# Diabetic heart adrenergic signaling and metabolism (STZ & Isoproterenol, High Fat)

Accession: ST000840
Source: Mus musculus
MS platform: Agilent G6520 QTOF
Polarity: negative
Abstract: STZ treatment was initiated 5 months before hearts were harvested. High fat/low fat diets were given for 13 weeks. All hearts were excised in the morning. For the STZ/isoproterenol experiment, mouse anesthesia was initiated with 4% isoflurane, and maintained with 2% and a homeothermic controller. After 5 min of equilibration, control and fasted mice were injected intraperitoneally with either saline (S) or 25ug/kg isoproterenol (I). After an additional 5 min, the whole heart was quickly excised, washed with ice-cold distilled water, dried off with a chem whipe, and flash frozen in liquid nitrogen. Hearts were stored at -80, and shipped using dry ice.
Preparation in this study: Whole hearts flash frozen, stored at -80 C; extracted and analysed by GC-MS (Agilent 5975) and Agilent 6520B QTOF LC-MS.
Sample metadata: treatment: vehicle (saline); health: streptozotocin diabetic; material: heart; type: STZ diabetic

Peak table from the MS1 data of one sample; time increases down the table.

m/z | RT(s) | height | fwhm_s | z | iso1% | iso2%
188.127 | 310 | 9.1e2 | 14 | - | - | -
263.099 | 310 | 8.8e2 | 20 | - | - | -
89.036 | 311 | 2.6e3 | 56 | - | - | -
832.598 | 311 | 2.3e3 | 40 | - | - | -
1051.027 | 311 | 1.6e3 | 71 | - | - | -
176.034 | 311 | 1.2e3 | 48 | - | - | -
1089.640 | 311 | 1.0e3 | 43 | - | - | -
770.483 | 311 | 9.1e2 | 31 | - | - | -
501.273 | 311 | 8.9e2 | 17 | - | - | -
170.001 | 312 | 1.5e3 | 26 | - | - | -
600.215 | 313 | 8.8e2 | 13 | - | - | -
769.485 | 314 | 2.1e3 | 32 | - | - | -
185.108 | 314 | 1.9e3 | 20 | - | - | -
293.168 | 314 | 9.2e2 | 11 | - | - | -
381.113 | 315 | 1.0e3 | 11 | - | - | -
993.547 | 316 | 2.6e3 | 56 | - | - | -
938.598 | 316 | 2.5e3 | 51 | 1 | 33 | -
209.108 | 316 | 1.7e3 | 20 | - | - | -
309.191 | 316 | 9.8e2 | 16 | - | - | -
301.077 | 316 | 9.5e2 | 11 | - | - | -
795.489 | 317 | 1.6e3 | 34 | - | - | -
833.601 | 317 | 1.2e3 | 46 | - | - | -
738.510 | 317 | 9.6e2 | 24 | - | - | -
777.515 | 318 | 1.8e3 | 73 | - | - | -
315.234 | 318 | 1.4e3 | 13 | - | - | -
499.263 | 318 | 1.0e3 | 29 | - | - | -
711.913 | 318 | 8.2e2 | 59 | - | - | -
221.058 | 319 | 1.2e3 | 24 | - | - | -
97.021 | 320 | 1.4e3 | 56 | - | - | -
737.507 | 321 | 2.1e3 | 90 | - | - | -
130.156 | 321 | 1.0e3 | 26 | - | - | -
115.059 | 321 | 9.2e2 | 11 | - | - | -
961.605 | 322 | 2.6e3 | 51 | - | - | -
212.056 | 322 | 1.7e3 | 62 | - | - | -
496.141 | 322 | 1.7e3 | 19 | 1 | 25 | -
115.055 | 322 | 1.0e3 | 9 | - | - | -
893.546 | 322 | 9.0e2 | 18 | - | - | -
739.507 | 322 | 9.0e2 | 12 | - | - | -
834.497 | 323 | 1.3e3 | 47 | - | - | -
169.112 | 323 | 1.1e3 | 26 | - | - | -
620.573 | 324 | 1.5e3 | 111 | - | - | -
518.123 | 324 | 9.9e2 | 25 | - | - | -
211.990 | 325 | 4.4e3 | 12 | 1 | 13 | -
959.940 | 325 | 1.5e3 | 306 | - | - | -
848.547 | 325 | 1.1e3 | 8 | - | - | -
176.032 | 325 | 1.0e3 | 10 | - | - | -
1159.954 | 325 | 1.0e3 | 290 | - | - | -
309.265 | 326 | 1.4e3 | 18 | - | - | -
283.016 | 327 | 9.1e2 | 6 | - | - | -
211.121 | 328 | 2.5e3 | 20 | - | - | -
304.038 | 328 | 2.2e3 | 43 | - | - | -
287.147 | 328 | 1.5e3 | 57 | - | - | -
1131.559 | 328 | 9.6e2 | 36 | - | - | -
536.137 | 328 | 9.4e2 | 9 | - | - | -
962.609 | 330 | 1.7e3 | 50 | 1 | 44 | -
436.140 | 330 | 1.6e3 | 11 | - | - | -
573.146 | 330 | 1.3e3 | 13 | - | - | -
501.223 | 330 | 1.2e3 | 26 | - | - | -
115.060 | 330 | 8.8e2 | 10 | - | - | -
309.196 | 330 | 8.5e2 | 9 | - | - | -
421.109 | 331 | 2.3e3 | 32 | - | - | -
536.133 | 331 | 1.5e3 | 28 | - | - | -
213.132 | 331 | 1.3e3 | 22 | - | - | -
180.049 | 331 | 1.2e3 | 31 | - | - | -
241.200 | 331 | 1.1e3 | 14 | - | - | -
88.119 | 331 | 1.0e3 | 18 | - | - | -
315.237 | 332 | 2.4e3 | 25 | - | - | -
762.548 | 332 | 1.6e3 | 71 | - | - | -
287.144 | 332 | 1.5e3 | 8 | - | - | -
173.108 | 333 | 4.4e3 | 23 | 1 | 13 | -
1130.557 | 333 | 1.5e3 | 36 | - | - | -
558.114 | 333 | 1.0e3 | 13 | - | - | -
391.270 | 333 | 8.5e2 | 77 | - | - | -
311.208 | 334 | 1.0e3 | 7 | - | - | -
306.042 | 334 | 9.4e2 | 6 | - | - | -
176.035 | 334 | 9.3e2 | 21 | - | - | -
1098.617 | 334 | 9.3e2 | 30 | - | - | -
739.511 | 334 | 9.1e2 | 43 | 1 | 62 | -
263.103 | 334 | 8.2e2 | 15 | - | - | -
436.082 | 335 | 2.1e3 | 19 | - | - | -
1108.574 | 335 | 1.6e3 | 41 | 1 | 66 | 61
581.208 | 335 | 1.5e3 | 32 | - | - | -
557.113 | 336 | 4.0e3 | 35 | - | - | -
313.222 | 336 | 1.8e3 | 38 | - | - | -
478.063 | 336 | 1.5e3 | 35 | - | - | -
286.087 | 336 | 8.3e2 | 42 | - | - | -
326.019 | 337 | 1.6e3 | 45 | - | - | -
1075.606 | 337 | 9.6e2 | 37 | - | - | -
609.166 | 338 | 1.6e3 | 43 | - | - | -
763.539 | 338 | 1.3e3 | 45 | - | - | -
802.535 | 338 | 9.1e2 | 48 | - | - | -
747.478 | 339 | 4.0e3 | 38 | - | - | -
720.442 | 339 | 1.3e3 | 60 | - | - | -
269.229 | 339 | 1.3e3 | 6 | - | - | -
108.013 | 340 | 3.1e3 | 36 | - | - | -
543.118 | 340 | 1.8e3 | 33 | - | - | -
222.078 | 340 | 1.4e3 | 20 | - | - | -
136.025 | 341 | 3.9e3 | 45 | - | - | -
488.224 | 341 | 1.3e3 | 15 | - | - | -
134.018 | 341 | 9.3e2 | 12 | - | - | -
